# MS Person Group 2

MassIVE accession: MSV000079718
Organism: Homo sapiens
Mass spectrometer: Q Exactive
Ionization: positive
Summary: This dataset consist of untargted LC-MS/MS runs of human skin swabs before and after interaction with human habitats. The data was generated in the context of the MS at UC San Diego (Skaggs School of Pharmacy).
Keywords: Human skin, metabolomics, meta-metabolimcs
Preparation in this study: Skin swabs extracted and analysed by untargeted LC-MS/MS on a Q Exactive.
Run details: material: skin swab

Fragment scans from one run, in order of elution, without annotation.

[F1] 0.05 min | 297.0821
BEGIN PEAKS
{"mz": 91.0579, "i": 227}
{"mz": 225.0461, "i": 119}
{"mz": 265.0221, "i": 40}
{"mz": 266.9989, "i": 258}
{"mz": 268.0049, "i": 90}
{"mz": 281.0511, "i": 253}
{"mz": 282.0558, "i": 45}
{"mz": 283.0297, "i": 999}
{"mz": 284.0299, "i": 257}
{"mz": 285.0335, "i": 86}
END PEAKS

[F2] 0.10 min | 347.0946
BEGIN PEAKS
{"mz": 227.0247, "i": 143}
{"mz": 229.0049, "i": 478}
{"mz": 230.0053, "i": 53}
{"mz": 247.0149, "i": 65}
{"mz": 253.1011, "i": 41}
{"mz": 271.0273, "i": 403}
{"mz": 272.0306, "i": 77}
{"mz": 287.0584, "i": 999}
{"mz": 288.0644, "i": 299}
{"mz": 289.0628, "i": 73}
END PEAKS

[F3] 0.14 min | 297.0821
BEGIN PEAKS
{"mz": 91.0579, "i": 251}
{"mz": 225.0468, "i": 96}
{"mz": 266.9984, "i": 287}
{"mz": 268.0032, "i": 74}
{"mz": 281.0557, "i": 269}
{"mz": 282.0566, "i": 120}
{"mz": 283.0020, "i": 60}
{"mz": 283.0297, "i": 999}
{"mz": 284.0302, "i": 332}
{"mz": 285.0338, "i": 85}
END PEAKS

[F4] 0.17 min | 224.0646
BEGIN PEAKS
{"mz": 81.0713, "i": 395}
{"mz": 95.0869, "i": 655}
{"mz": 105.0348, "i": 437}
{"mz": 105.0713, "i": 412}
{"mz": 107.0866, "i": 185}
{"mz": 121.1023, "i": 187}
{"mz": 123.0814, "i": 190}
{"mz": 123.1181, "i": 205}
{"mz": 147.0819, "i": 179}
{"mz": 149.0253, "i": 680}
{"mz": 149.0971, "i": 206}
{"mz": 179.1095, "i": 163}
{"mz": 207.1413, "i": 759}
{"mz": 224.0674, "i": 999}
END PEAKS

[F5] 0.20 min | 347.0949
BEGIN PEAKS
{"mz": 227.0252, "i": 122}
{"mz": 229.0018, "i": 419}
{"mz": 230.0047, "i": 171}
{"mz": 247.0149, "i": 108}
{"mz": 271.0265, "i": 392}
{"mz": 272.0315, "i": 99}
{"mz": 273.0291, "i": 38}
{"mz": 287.0586, "i": 999}
{"mz": 288.0597, "i": 289}
{"mz": 289.0597, "i": 65}
END PEAKS

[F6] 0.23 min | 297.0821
BEGIN PEAKS
{"mz": 91.0579, "i": 243}
{"mz": 225.0424, "i": 105}
{"mz": 266.9984, "i": 263}
{"mz": 268.0047, "i": 79}
{"mz": 281.0559, "i": 240}
{"mz": 282.0562, "i": 57}
{"mz": 283.0298, "i": 999}
{"mz": 284.0305, "i": 313}
{"mz": 285.0329, "i": 87}
END PEAKS

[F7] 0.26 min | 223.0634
BEGIN PEAKS
{"mz": 81.0712, "i": 84}
{"mz": 89.0611, "i": 132}
{"mz": 95.0502, "i": 46}
{"mz": 95.0869, "i": 86}
{"mz": 105.0349, "i": 86}
{"mz": 105.0709, "i": 47}
{"mz": 109.0659, "i": 80}
{"mz": 111.0811, "i": 53}
{"mz": 149.0233, "i": 286}
{"mz": 177.0561, "i": 48}
{"mz": 205.1242, "i": 45}
{"mz": 207.0335, "i": 63}
{"mz": 209.0143, "i": 93}
{"mz": 223.0672, "i": 999}
END PEAKS

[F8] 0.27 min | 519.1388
BEGIN PEAKS
{"mz": 91.0578, "i": 221}
{"mz": 149.0460, "i": 55}
{"mz": 167.0555, "i": 370}
{"mz": 225.0454, "i": 46}
{"mz": 239.0965, "i": 51}
{"mz": 281.0543, "i": 115}
{"mz": 283.0353, "i": 58}
{"mz": 299.0615, "i": 999}
{"mz": 300.0677, "i": 198}
{"mz": 301.0639, "i": 51}
{"mz": 344.9828, "i": 156}
{"mz": 345.9809, "i": 47}
{"mz": 417.1655, "i": 34}
END PEAKS

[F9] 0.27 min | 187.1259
BEGIN PEAKS
{"mz": 81.0712, "i": 116}
{"mz": 83.0862, "i": 208}
{"mz": 88.0230, "i": 999}
{"mz": 95.0869, "i": 123}
{"mz": 99.0814, "i": 60}
{"mz": 101.0609, "i": 98}
{"mz": 105.0709, "i": 47}
{"mz": 109.1025, "i": 48}
{"mz": 111.0453, "i": 62}
{"mz": 123.0812, "i": 47}
{"mz": 127.0403, "i": 49}
{"mz": 129.0564, "i": 55}
{"mz": 167.0576, "i": 150}
{"mz": 187.1293, "i": 591}
END PEAKS

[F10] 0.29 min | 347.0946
BEGIN PEAKS
{"mz": 127.8810, "i": 36}
{"mz": 227.0254, "i": 206}
{"mz": 229.0011, "i": 487}
{"mz": 230.0037, "i": 115}
{"mz": 247.0159, "i": 148}
{"mz": 271.0270, "i": 401}
{"mz": 272.0305, "i": 62}
{"mz": 287.0585, "i": 999}
{"mz": 288.0605, "i": 303}
{"mz": 289.0610, "i": 79}
{"mz": 290.9864, "i": 35}
END PEAKS

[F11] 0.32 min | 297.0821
BEGIN PEAKS
{"mz": 91.0578, "i": 244}
{"mz": 225.0463, "i": 120}
{"mz": 265.0229, "i": 53}
{"mz": 266.9984, "i": 280}
{"mz": 267.9987, "i": 106}
{"mz": 281.0557, "i": 230}
{"mz": 282.0558, "i": 98}
{"mz": 283.0015, "i": 47}
{"mz": 283.0298, "i": 999}
{"mz": 284.0307, "i": 302}
{"mz": 285.0288, "i": 143}
END PEAKS

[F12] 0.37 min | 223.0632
BEGIN PEAKS
{"mz": 89.0612, "i": 115}
{"mz": 91.0586, "i": 36}
{"mz": 99.0450, "i": 60}
{"mz": 105.0345, "i": 41}
{"mz": 105.0709, "i": 47}
{"mz": 107.0871, "i": 40}
{"mz": 109.0659, "i": 38}
{"mz": 121.1030, "i": 83}
{"mz": 139.0767, "i": 38}
{"mz": 149.0233, "i": 275}
{"mz": 177.0551, "i": 58}
{"mz": 207.0352, "i": 86}
{"mz": 209.0142, "i": 48}
{"mz": 223.0671, "i": 999}
END PEAKS

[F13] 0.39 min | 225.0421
BEGIN PEAKS
{"mz": 81.0711, "i": 337}
{"mz": 83.0868, "i": 133}
{"mz": 95.0871, "i": 293}
{"mz": 99.0450, "i": 86}
{"mz": 105.0350, "i": 335}
{"mz": 109.0663, "i": 87}
{"mz": 109.1027, "i": 272}
{"mz": 120.0568, "i": 92}
{"mz": 121.0659, "i": 88}
{"mz": 123.0820, "i": 97}
{"mz": 123.1181, "i": 134}
{"mz": 137.0978, "i": 128}
{"mz": 207.1409, "i": 360}
{"mz": 225.0459, "i": 999}
END PEAKS

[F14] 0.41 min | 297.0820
BEGIN PEAKS
{"mz": 91.0578, "i": 217}
{"mz": 225.0462, "i": 83}
{"mz": 265.0218, "i": 32}
{"mz": 267.0031, "i": 235}
{"mz": 267.9993, "i": 89}
{"mz": 281.0557, "i": 277}
{"mz": 283.0017, "i": 58}
{"mz": 283.0298, "i": 999}
{"mz": 284.0358, "i": 271}
{"mz": 285.0297, "i": 114}
END PEAKS

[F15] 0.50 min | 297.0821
BEGIN PEAKS
{"mz": 91.0579, "i": 244}
{"mz": 225.0432, "i": 140}
{"mz": 265.0230, "i": 30}
{"mz": 266.9989, "i": 280}
{"mz": 268.0035, "i": 55}
{"mz": 281.0508, "i": 281}
{"mz": 282.0513, "i": 93}
{"mz": 283.0013, "i": 46}
{"mz": 283.0298, "i": 999}
{"mz": 284.0301, "i": 306}
{"mz": 285.0305, "i": 101}
END PEAKS

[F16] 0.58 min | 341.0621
BEGIN PEAKS
{"mz": 103.0557, "i": 32}
{"mz": 110.0714, "i": 46}
{"mz": 115.0869, "i": 37}
{"mz": 120.0810, "i": 999}
{"mz": 121.0844, "i": 153}
{"mz": 136.0757, "i": 47}
{"mz": 166.0862, "i": 724}
{"mz": 167.0898, "i": 164}
{"mz": 182.0812, "i": 33}
END PEAKS

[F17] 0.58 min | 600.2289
BEGIN PEAKS
{"mz": 120.0810, "i": 999}
{"mz": 121.0844, "i": 86}
{"mz": 166.0863, "i": 954}
{"mz": 167.0897, "i": 112}
END PEAKS

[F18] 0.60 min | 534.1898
BEGIN PEAKS
{"mz": 120.0810, "i": 348}
{"mz": 146.0620, "i": 143}
{"mz": 166.0862, "i": 346}
{"mz": 178.0537, "i": 145}
{"mz": 196.0675, "i": 65}
{"mz": 219.1374, "i": 66}
{"mz": 222.0473, "i": 575}
{"mz": 240.0541, "i": 319}
{"mz": 369.1117, "i": 999}
{"mz": 370.1147, "i": 233}
{"mz": 387.1302, "i": 98}
END PEAKS

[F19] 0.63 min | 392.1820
BEGIN PEAKS
{"mz": 84.0450, "i": 41}
{"mz": 116.0723, "i": 67}
{"mz": 120.0810, "i": 310}
{"mz": 130.0502, "i": 42}
{"mz": 144.0118, "i": 54}
{"mz": 149.0234, "i": 999}
{"mz": 150.0266, "i": 167}
{"mz": 162.0583, "i": 77}
{"mz": 166.0862, "i": 314}
{"mz": 167.0339, "i": 125}
{"mz": 227.1024, "i": 136}
{"mz": 230.0474, "i": 73}
{"mz": 248.0587, "i": 83}
{"mz": 265.0854, "i": 85}
END PEAKS

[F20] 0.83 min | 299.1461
BEGIN PEAKS
{"mz": 86.0979, "i": 50}
{"mz": 87.0450, "i": 25}
{"mz": 95.0502, "i": 25}
{"mz": 116.0711, "i": 85}
{"mz": 152.0583, "i": 50}
{"mz": 173.0143, "i": 49}
{"mz": 187.0303, "i": 132}
{"mz": 187.1103, "i": 63}
{"mz": 191.0249, "i": 47}
{"mz": 205.0415, "i": 53}
{"mz": 255.0578, "i": 46}
{"mz": 283.1718, "i": 25}
{"mz": 284.1432, "i": 54}
{"mz": 299.1455, "i": 999}
END PEAKS

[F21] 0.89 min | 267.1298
BEGIN PEAKS
{"mz": 89.0612, "i": 33}
{"mz": 107.0499, "i": 17}
{"mz": 120.0820, "i": 20}
{"mz": 133.0870, "i": 22}
{"mz": 153.0563, "i": 26}
{"mz": 170.0446, "i": 27}
{"mz": 183.0158, "i": 84}
{"mz": 203.0259, "i": 48}
{"mz": 207.1025, "i": 25}
{"mz": 209.0789, "i": 48}
{"mz": 221.0363, "i": 31}
{"mz": 243.9693, "i": 26}
{"mz": 251.1291, "i": 22}
{"mz": 267.1324, "i": 999}
END PEAKS

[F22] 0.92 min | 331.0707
BEGIN PEAKS
{"mz": 86.0979, "i": 212}
{"mz": 125.0978, "i": 55}
{"mz": 149.0617, "i": 191}
{"mz": 159.0331, "i": 56}
{"mz": 167.0726, "i": 51}
{"mz": 185.0119, "i": 247}
{"mz": 185.1649, "i": 140}
{"mz": 203.0225, "i": 999}
{"mz": 204.0289, "i": 64}
{"mz": 213.1597, "i": 61}
{"mz": 217.0777, "i": 52}
{"mz": 221.0331, "i": 484}
{"mz": 313.1310, "i": 66}
{"mz": 331.0697, "i": 287}
END PEAKS

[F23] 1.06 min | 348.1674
BEGIN PEAKS
{"mz": 85.0298, "i": 113}
{"mz": 86.0979, "i": 74}
{"mz": 97.0298, "i": 34}
{"mz": 127.0390, "i": 36}
{"mz": 132.1021, "i": 51}
{"mz": 136.0771, "i": 31}
{"mz": 145.0495, "i": 46}
{"mz": 151.0753, "i": 999}
{"mz": 152.0787, "i": 100}
{"mz": 169.0860, "i": 64}
{"mz": 189.0872, "i": 38}
{"mz": 217.0856, "i": 35}
END PEAKS

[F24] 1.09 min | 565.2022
BEGIN PEAKS
{"mz": 146.0600, "i": 183}
{"mz": 188.0705, "i": 999}
{"mz": 189.0739, "i": 132}
{"mz": 205.0970, "i": 327}
{"mz": 206.1003, "i": 48}
END PEAKS

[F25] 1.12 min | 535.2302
BEGIN PEAKS
{"mz": 144.0827, "i": 32}
{"mz": 146.0600, "i": 196}
{"mz": 188.0705, "i": 999}
{"mz": 189.0740, "i": 146}
{"mz": 198.0882, "i": 71}
{"mz": 205.0970, "i": 388}
{"mz": 206.1037, "i": 47}
{"mz": 299.0654, "i": 31}
END PEAKS

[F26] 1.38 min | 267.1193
BEGIN PEAKS
{"mz": 89.0607, "i": 148}
{"mz": 95.0501, "i": 141}
{"mz": 99.0455, "i": 360}
{"mz": 113.9650, "i": 155}
{"mz": 121.0659, "i": 147}
{"mz": 181.0200, "i": 393}
{"mz": 199.0275, "i": 999}
{"mz": 207.1026, "i": 295}
{"mz": 209.0117, "i": 638}
{"mz": 209.0781, "i": 587}
{"mz": 227.0229, "i": 583}
{"mz": 244.8893, "i": 149}
{"mz": 249.1250, "i": 152}
{"mz": 251.1306, "i": 298}
END PEAKS

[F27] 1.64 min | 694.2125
BEGIN PEAKS
{"mz": 139.0389, "i": 999}
{"mz": 140.0442, "i": 87}
{"mz": 163.0412, "i": 84}
{"mz": 179.0340, "i": 94}
{"mz": 245.0443, "i": 59}
{"mz": 259.0602, "i": 77}
{"mz": 271.0599, "i": 60}
{"mz": 283.0599, "i": 268}
{"mz": 287.0547, "i": 185}
{"mz": 299.0548, "i": 138}
{"mz": 301.0702, "i": 213}
{"mz": 421.0911, "i": 151}
{"mz": 439.1018, "i": 188}
{"mz": 591.1491, "i": 94}
END PEAKS

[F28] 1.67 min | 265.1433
BEGIN PEAKS
{"mz": 93.0703, "i": 701}
{"mz": 95.0497, "i": 698}
{"mz": 99.0446, "i": 550}
{"mz": 109.0651, "i": 880}
{"mz": 119.0858, "i": 829}
{"mz": 121.0649, "i": 597}
{"mz": 123.0805, "i": 586}
{"mz": 135.0805, "i": 830}
{"mz": 161.0963, "i": 680}
{"mz": 173.0962, "i": 615}
{"mz": 175.0754, "i": 999}
{"mz": 177.0548, "i": 817}
{"mz": 187.1116, "i": 881}
{"mz": 247.1367, "i": 780}
END PEAKS

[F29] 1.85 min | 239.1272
BEGIN PEAKS
{"mz": 89.0603, "i": 373}
{"mz": 95.0496, "i": 442}
{"mz": 99.0444, "i": 402}
{"mz": 107.0858, "i": 256}
{"mz": 109.0651, "i": 297}
{"mz": 111.0807, "i": 313}
{"mz": 123.0805, "i": 376}
{"mz": 135.0805, "i": 281}
{"mz": 179.1061, "i": 241}
{"mz": 181.0854, "i": 237}
{"mz": 217.0379, "i": 269}
{"mz": 221.1201, "i": 237}
{"mz": 223.1325, "i": 244}
{"mz": 239.1257, "i": 999}
END PEAKS

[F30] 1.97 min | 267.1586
BEGIN PEAKS
{"mz": 95.0496, "i": 203}
{"mz": 99.0445, "i": 451}
{"mz": 107.0859, "i": 200}
{"mz": 109.0651, "i": 207}
{"mz": 123.0806, "i": 286}
{"mz": 125.0599, "i": 227}
{"mz": 149.0961, "i": 203}
{"mz": 167.1066, "i": 209}
{"mz": 191.1068, "i": 285}
{"mz": 209.1171, "i": 722}
{"mz": 211.0753, "i": 204}
{"mz": 231.1414, "i": 205}
{"mz": 249.1480, "i": 401}
{"mz": 267.1615, "i": 999}
END PEAKS

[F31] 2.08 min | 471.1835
BEGIN PEAKS
{"mz": 86.0978, "i": 19}
{"mz": 95.0118, "i": 18}
{"mz": 113.0212, "i": 25}
{"mz": 185.0421, "i": 39}
{"mz": 201.0402, "i": 17}
{"mz": 203.0525, "i": 21}
{"mz": 219.0628, "i": 17}
{"mz": 234.0859, "i": 179}
{"mz": 235.0912, "i": 41}
{"mz": 259.0786, "i": 55}
{"mz": 277.1052, "i": 23}
{"mz": 440.1649, "i": 15}
{"mz": 441.1722, "i": 58}
{"mz": 471.1831, "i": 999}
END PEAKS

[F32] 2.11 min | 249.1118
BEGIN PEAKS
{"mz": 99.0455, "i": 381}
{"mz": 109.0651, "i": 396}
{"mz": 121.0651, "i": 268}
{"mz": 123.0805, "i": 296}
{"mz": 129.0698, "i": 311}
{"mz": 131.0856, "i": 547}
{"mz": 145.1030, "i": 250}
{"mz": 159.0804, "i": 999}
{"mz": 161.0959, "i": 394}
{"mz": 173.0984, "i": 323}
{"mz": 187.0753, "i": 806}
{"mz": 189.0908, "i": 491}
{"mz": 204.0778, "i": 449}
{"mz": 231.1014, "i": 348}
END PEAKS

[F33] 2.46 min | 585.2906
BEGIN PEAKS
{"mz": 85.0294, "i": 13}
{"mz": 86.0978, "i": 34}
{"mz": 97.0298, "i": 13}
{"mz": 123.0448, "i": 20}
{"mz": 137.0614, "i": 25}
{"mz": 151.0391, "i": 95}
{"mz": 167.0725, "i": 44}
{"mz": 171.0669, "i": 20}
{"mz": 181.0495, "i": 239}
{"mz": 184.0751, "i": 11}
{"mz": 191.0725, "i": 25}
{"mz": 199.0623, "i": 12}
{"mz": 377.1652, "i": 24}
{"mz": 585.2880, "i": 999}
END PEAKS

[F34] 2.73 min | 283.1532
BEGIN PEAKS
{"mz": 95.0860, "i": 125}
{"mz": 97.0652, "i": 198}
{"mz": 99.0444, "i": 999}
{"mz": 111.0807, "i": 119}
{"mz": 123.0805, "i": 124}
{"mz": 125.0598, "i": 151}
{"mz": 135.0804, "i": 112}
{"mz": 137.0961, "i": 121}
{"mz": 139.0753, "i": 160}
{"mz": 165.0909, "i": 185}
{"mz": 183.1014, "i": 240}
{"mz": 207.1015, "i": 156}
{"mz": 265.1433, "i": 112}
{"mz": 283.1514, "i": 525}
END PEAKS

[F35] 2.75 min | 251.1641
BEGIN PEAKS
{"mz": 85.0654, "i": 648}
{"mz": 93.0704, "i": 933}
{"mz": 99.0445, "i": 606}
{"mz": 107.0859, "i": 556}
{"mz": 109.0652, "i": 561}
{"mz": 111.0808, "i": 629}
{"mz": 123.0806, "i": 787}
{"mz": 125.0963, "i": 939}
{"mz": 133.1013, "i": 833}
{"mz": 151.1118, "i": 643}
{"mz": 169.1223, "i": 999}
{"mz": 175.1118, "i": 696}
{"mz": 233.1534, "i": 619}
{"mz": 251.1679, "i": 995}
END PEAKS

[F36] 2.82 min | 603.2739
BEGIN PEAKS
{"mz": 161.0961, "i": 42}
{"mz": 165.0911, "i": 48}
{"mz": 167.0700, "i": 37}
{"mz": 207.1014, "i": 31}
{"mz": 227.0586, "i": 157}
{"mz": 245.0695, "i": 819}
{"mz": 246.0729, "i": 99}
{"mz": 263.0800, "i": 512}
{"mz": 264.0834, "i": 63}
{"mz": 415.1637, "i": 999}
{"mz": 416.1670, "i": 252}
{"mz": 417.1682, "i": 33}
END PEAKS

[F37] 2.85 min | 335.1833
BEGIN PEAKS
{"mz": 95.0496, "i": 32}
{"mz": 97.0653, "i": 28}
{"mz": 99.0445, "i": 53}
{"mz": 107.0859, "i": 33}
{"mz": 109.0663, "i": 50}
{"mz": 120.0811, "i": 29}
{"mz": 121.0664, "i": 28}
{"mz": 123.0806, "i": 39}
{"mz": 125.0978, "i": 33}
{"mz": 127.0754, "i": 29}
{"mz": 192.1048, "i": 28}
{"mz": 207.1376, "i": 39}
{"mz": 251.1252, "i": 52}
{"mz": 335.1825, "i": 999}
END PEAKS

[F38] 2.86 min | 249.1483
BEGIN PEAKS
{"mz": 93.0704, "i": 299}
{"mz": 95.0495, "i": 326}
{"mz": 95.0860, "i": 304}
{"mz": 99.0444, "i": 352}
{"mz": 107.0859, "i": 312}
{"mz": 123.0807, "i": 284}
{"mz": 135.0822, "i": 290}
{"mz": 145.1013, "i": 402}
{"mz": 161.0961, "i": 303}
{"mz": 163.1117, "i": 541}
{"mz": 189.1274, "i": 330}
{"mz": 191.1065, "i": 334}
{"mz": 231.1383, "i": 328}
{"mz": 249.1514, "i": 999}
END PEAKS

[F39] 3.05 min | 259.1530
BEGIN PEAKS
{"mz": 81.0705, "i": 493}
{"mz": 93.0704, "i": 397}
{"mz": 95.0860, "i": 272}
{"mz": 97.0663, "i": 209}
{"mz": 107.0859, "i": 302}
{"mz": 121.1014, "i": 715}
{"mz": 123.0806, "i": 294}
{"mz": 123.1186, "i": 211}
{"mz": 133.1013, "i": 207}
{"mz": 139.1117, "i": 999}
{"mz": 149.0960, "i": 208}
{"mz": 203.1277, "i": 872}
{"mz": 207.1381, "i": 203}
{"mz": 225.1483, "i": 364}
END PEAKS

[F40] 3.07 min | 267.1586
BEGIN PEAKS
{"mz": 81.0705, "i": 366}
{"mz": 93.0704, "i": 381}
{"mz": 95.0496, "i": 338}
{"mz": 99.0445, "i": 700}
{"mz": 107.0859, "i": 407}
{"mz": 109.0652, "i": 450}
{"mz": 123.0807, "i": 513}
{"mz": 145.1014, "i": 379}
{"mz": 183.1018, "i": 405}
{"mz": 191.1069, "i": 435}
{"mz": 209.1170, "i": 367}
{"mz": 245.0472, "i": 694}
{"mz": 249.1483, "i": 519}
{"mz": 267.1616, "i": 999}
END PEAKS

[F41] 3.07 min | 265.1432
BEGIN PEAKS
{"mz": 93.0704, "i": 361}
{"mz": 95.0496, "i": 391}
{"mz": 99.0445, "i": 615}
{"mz": 107.0858, "i": 312}
{"mz": 109.0651, "i": 422}
{"mz": 123.0807, "i": 390}
{"mz": 135.0805, "i": 312}
{"mz": 149.0962, "i": 346}
{"mz": 191.1065, "i": 332}
{"mz": 205.1224, "i": 343}
{"mz": 231.1383, "i": 320}
{"mz": 249.1117, "i": 308}
{"mz": 249.1484, "i": 443}
{"mz": 265.1417, "i": 999}
END PEAKS

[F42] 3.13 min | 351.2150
BEGIN PEAKS
{"mz": 93.0704, "i": 468}
{"mz": 95.0860, "i": 577}
{"mz": 97.0652, "i": 448}
{"mz": 99.0444, "i": 999}
{"mz": 107.0858, "i": 649}
{"mz": 109.0651, "i": 991}
{"mz": 111.0809, "i": 486}
{"mz": 123.0806, "i": 767}
{"mz": 125.0963, "i": 694}
{"mz": 149.0981, "i": 448}
{"mz": 153.0931, "i": 565}
{"mz": 251.1293, "i": 442}
{"mz": 293.1779, "i": 539}
{"mz": 333.2128, "i": 501}
END PEAKS

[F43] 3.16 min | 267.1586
BEGIN PEAKS
{"mz": 99.0445, "i": 560}
{"mz": 109.0651, "i": 388}
{"mz": 121.1014, "i": 397}
{"mz": 123.0806, "i": 652}
{"mz": 145.1031, "i": 407}
{"mz": 151.0754, "i": 837}
{"mz": 152.0832, "i": 751}
{"mz": 166.0624, "i": 595}
{"mz": 179.1065, "i": 396}
{"mz": 183.1015, "i": 995}
{"mz": 209.1170, "i": 448}
{"mz": 233.1535, "i": 513}
{"mz": 249.1485, "i": 419}
{"mz": 267.1615, "i": 999}
END PEAKS

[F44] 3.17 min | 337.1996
BEGIN PEAKS
{"mz": 95.0497, "i": 75}
{"mz": 95.0860, "i": 67}
{"mz": 99.0445, "i": 110}
{"mz": 107.0858, "i": 77}
{"mz": 109.0651, "i": 113}
{"mz": 111.0820, "i": 82}
{"mz": 123.0808, "i": 90}
{"mz": 125.0978, "i": 104}
{"mz": 135.0805, "i": 78}
{"mz": 137.0962, "i": 65}
{"mz": 149.0981, "i": 78}
{"mz": 153.0911, "i": 88}
{"mz": 215.1309, "i": 136}
{"mz": 337.1981, "i": 999}
END PEAKS

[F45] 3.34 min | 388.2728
BEGIN PEAKS
{"mz": 95.0861, "i": 485}
{"mz": 99.0445, "i": 911}
{"mz": 107.0859, "i": 716}
{"mz": 109.0651, "i": 637}
{"mz": 123.0806, "i": 593}
{"mz": 125.0978, "i": 999}
{"mz": 127.0754, "i": 471}
{"mz": 135.0807, "i": 474}
{"mz": 137.0598, "i": 735}
{"mz": 143.1066, "i": 726}
{"mz": 167.0704, "i": 505}
{"mz": 181.0497, "i": 539}
{"mz": 291.1954, "i": 660}
{"mz": 307.1898, "i": 457}
END PEAKS

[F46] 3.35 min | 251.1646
BEGIN PEAKS
{"mz": 81.0705, "i": 564}
{"mz": 85.0653, "i": 999}
{"mz": 93.0704, "i": 871}
{"mz": 99.0445, "i": 821}
{"mz": 105.0715, "i": 635}
{"mz": 107.0858, "i": 719}
{"mz": 123.0807, "i": 877}
{"mz": 125.0962, "i": 807}
{"mz": 133.1012, "i": 993}
{"mz": 151.1117, "i": 596}
{"mz": 169.1247, "i": 787}
{"mz": 175.1118, "i": 702}
{"mz": 233.1533, "i": 570}
{"mz": 251.1681, "i": 987}
END PEAKS

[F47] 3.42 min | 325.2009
BEGIN PEAKS
{"mz": 81.0705, "i": 608}
{"mz": 83.0497, "i": 623}
{"mz": 93.0704, "i": 636}
{"mz": 95.0860, "i": 752}
{"mz": 97.0653, "i": 642}
{"mz": 99.0445, "i": 999}
{"mz": 107.0859, "i": 801}
{"mz": 109.0652, "i": 717}
{"mz": 109.1015, "i": 600}
{"mz": 119.0858, "i": 577}
{"mz": 123.0807, "i": 904}
{"mz": 125.0963, "i": 739}
{"mz": 127.1119, "i": 773}
{"mz": 289.1794, "i": 659}
END PEAKS

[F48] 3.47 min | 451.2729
BEGIN PEAKS
{"mz": 99.0446, "i": 44}
{"mz": 107.0871, "i": 38}
{"mz": 109.0652, "i": 42}
{"mz": 111.0806, "i": 38}
{"mz": 123.0808, "i": 38}
{"mz": 125.0963, "i": 64}
{"mz": 137.0598, "i": 34}
{"mz": 173.0810, "i": 43}
{"mz": 227.1311, "i": 35}
{"mz": 245.1380, "i": 44}
{"mz": 335.1823, "i": 62}
{"mz": 393.2255, "i": 51}
{"mz": 433.2614, "i": 51}
{"mz": 451.2691, "i": 999}
END PEAKS

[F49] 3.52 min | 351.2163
BEGIN PEAKS
{"mz": 93.0704, "i": 74}
{"mz": 95.0860, "i": 79}
{"mz": 99.0445, "i": 117}
{"mz": 107.0859, "i": 90}
{"mz": 123.0807, "i": 81}
{"mz": 125.0978, "i": 75}
{"mz": 149.0981, "i": 99}
{"mz": 165.0908, "i": 77}
{"mz": 167.1090, "i": 74}
{"mz": 183.1016, "i": 147}
{"mz": 209.1170, "i": 122}
{"mz": 293.1741, "i": 211}
{"mz": 333.2054, "i": 127}
{"mz": 351.2143, "i": 999}
END PEAKS

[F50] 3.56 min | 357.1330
BEGIN PEAKS
{"mz": 81.0704, "i": 553}
{"mz": 93.0704, "i": 456}
{"mz": 95.0870, "i": 761}
{"mz": 97.1017, "i": 540}
{"mz": 99.0444, "i": 630}
{"mz": 107.0859, "i": 656}
{"mz": 109.0651, "i": 494}
{"mz": 123.0806, "i": 477}
{"mz": 125.0962, "i": 834}
{"mz": 137.0597, "i": 999}
{"mz": 203.0705, "i": 448}
{"mz": 295.1901, "i": 520}
{"mz": 327.1219, "i": 830}
{"mz": 357.1324, "i": 585}
END PEAKS

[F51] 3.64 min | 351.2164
BEGIN PEAKS
{"mz": 93.0714, "i": 178}
{"mz": 95.0870, "i": 167}
{"mz": 99.0445, "i": 332}
{"mz": 101.0601, "i": 306}
{"mz": 107.0858, "i": 193}
{"mz": 109.0651, "i": 158}
{"mz": 123.0806, "i": 161}
{"mz": 125.0962, "i": 208}
{"mz": 183.1016, "i": 265}
{"mz": 209.1169, "i": 218}
{"mz": 293.1744, "i": 211}
{"mz": 315.1951, "i": 171}
{"mz": 333.2056, "i": 270}
{"mz": 351.2144, "i": 999}
END PEAKS

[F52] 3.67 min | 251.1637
BEGIN PEAKS
{"mz": 81.0705, "i": 309}
{"mz": 85.0653, "i": 327}
{"mz": 93.0703, "i": 637}
{"mz": 95.0859, "i": 261}
{"mz": 107.0858, "i": 336}
{"mz": 111.0808, "i": 450}
{"mz": 123.0806, "i": 368}
{"mz": 125.0978, "i": 294}
{"mz": 133.1012, "i": 528}
{"mz": 151.1117, "i": 379}
{"mz": 169.1222, "i": 793}
{"mz": 175.1117, "i": 350}
{"mz": 233.1533, "i": 312}
{"mz": 251.1628, "i": 999}
END PEAKS

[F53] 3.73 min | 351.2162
BEGIN PEAKS
{"mz": 93.0704, "i": 160}
{"mz": 95.0860, "i": 160}
{"mz": 99.0445, "i": 323}
{"mz": 107.0870, "i": 174}
{"mz": 109.0652, "i": 152}
{"mz": 121.1014, "i": 142}
{"mz": 123.0821, "i": 167}
{"mz": 125.0962, "i": 312}
{"mz": 149.0981, "i": 178}
{"mz": 167.1069, "i": 159}
{"mz": 183.1018, "i": 157}
{"mz": 209.1171, "i": 269}
{"mz": 333.2059, "i": 219}
{"mz": 351.2205, "i": 999}
END PEAKS

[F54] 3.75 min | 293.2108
BEGIN PEAKS
{"mz": 93.0703, "i": 711}
{"mz": 95.0860, "i": 835}
{"mz": 99.0445, "i": 999}
{"mz": 99.0808, "i": 710}
{"mz": 107.0859, "i": 990}
{"mz": 109.0651, "i": 649}
{"mz": 119.0857, "i": 653}
{"mz": 121.1013, "i": 734}
{"mz": 123.0807, "i": 661}
{"mz": 125.0963, "i": 631}
{"mz": 127.1120, "i": 699}
{"mz": 133.1012, "i": 691}
{"mz": 149.0962, "i": 685}
{"mz": 251.1065, "i": 986}
END PEAKS

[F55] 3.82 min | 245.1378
BEGIN PEAKS
{"mz": 81.0705, "i": 141}
{"mz": 83.0861, "i": 215}
{"mz": 97.1016, "i": 801}
{"mz": 107.0859, "i": 261}
{"mz": 124.0871, "i": 283}
{"mz": 125.0962, "i": 999}
{"mz": 126.0995, "i": 98}
{"mz": 135.0805, "i": 106}
{"mz": 153.0911, "i": 101}
{"mz": 171.1016, "i": 187}
{"mz": 189.1120, "i": 939}
{"mz": 190.1156, "i": 113}
{"mz": 226.1801, "i": 220}
{"mz": 227.1274, "i": 124}
END PEAKS

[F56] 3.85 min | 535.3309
BEGIN PEAKS
{"mz": 93.0703, "i": 44}
{"mz": 95.0497, "i": 46}
{"mz": 99.0445, "i": 55}
{"mz": 107.0858, "i": 57}
{"mz": 123.0804, "i": 45}
{"mz": 125.0963, "i": 73}
{"mz": 137.0596, "i": 84}
{"mz": 227.1276, "i": 56}
{"mz": 245.1377, "i": 44}
{"mz": 309.1676, "i": 50}
{"mz": 419.2437, "i": 80}
{"mz": 477.2856, "i": 61}
{"mz": 517.3167, "i": 44}
{"mz": 535.3289, "i": 999}
END PEAKS

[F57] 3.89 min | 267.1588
BEGIN PEAKS
{"mz": 81.0704, "i": 212}
{"mz": 85.0654, "i": 182}
{"mz": 93.0704, "i": 208}
{"mz": 95.0859, "i": 236}
{"mz": 99.0445, "i": 266}
{"mz": 107.0859, "i": 247}
{"mz": 109.0651, "i": 178}
{"mz": 121.1029, "i": 164}
{"mz": 123.0806, "i": 203}
{"mz": 133.1012, "i": 185}
{"mz": 209.1172, "i": 304}
{"mz": 231.1377, "i": 200}
{"mz": 249.1484, "i": 257}
{"mz": 267.1567, "i": 999}
END PEAKS

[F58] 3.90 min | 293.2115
BEGIN PEAKS
{"mz": 81.0705, "i": 806}
{"mz": 93.0704, "i": 805}
{"mz": 95.0860, "i": 923}
{"mz": 99.0445, "i": 734}
{"mz": 105.0703, "i": 750}
{"mz": 107.0859, "i": 999}
{"mz": 119.0857, "i": 648}
{"mz": 123.0806, "i": 618}
{"mz": 125.0962, "i": 719}
{"mz": 133.1012, "i": 619}
{"mz": 151.1117, "i": 743}
{"mz": 275.2050, "i": 774}
{"mz": 277.2206, "i": 625}
{"mz": 293.2157, "i": 828}
END PEAKS

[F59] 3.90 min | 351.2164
BEGIN PEAKS
{"mz": 81.0705, "i": 138}
{"mz": 93.0713, "i": 179}
{"mz": 95.0859, "i": 155}
{"mz": 99.0455, "i": 206}
{"mz": 107.0858, "i": 171}
{"mz": 109.0664, "i": 173}
{"mz": 109.1015, "i": 145}
{"mz": 111.0806, "i": 125}
{"mz": 119.0872, "i": 144}
{"mz": 121.1014, "i": 151}
{"mz": 123.0807, "i": 193}
{"mz": 125.0963, "i": 234}
{"mz": 145.0860, "i": 234}
{"mz": 351.2143, "i": 999}
END PEAKS

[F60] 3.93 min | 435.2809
BEGIN PEAKS
{"mz": 81.0705, "i": 54}
{"mz": 93.0703, "i": 74}
{"mz": 95.0870, "i": 62}
{"mz": 99.0445, "i": 69}
{"mz": 107.0859, "i": 61}
{"mz": 109.0652, "i": 67}
{"mz": 123.0807, "i": 60}
{"mz": 125.0963, "i": 84}
{"mz": 149.0597, "i": 50}
{"mz": 153.0909, "i": 52}
{"mz": 167.0725, "i": 54}
{"mz": 209.0806, "i": 67}
{"mz": 377.2309, "i": 50}
{"mz": 435.2769, "i": 999}
END PEAKS
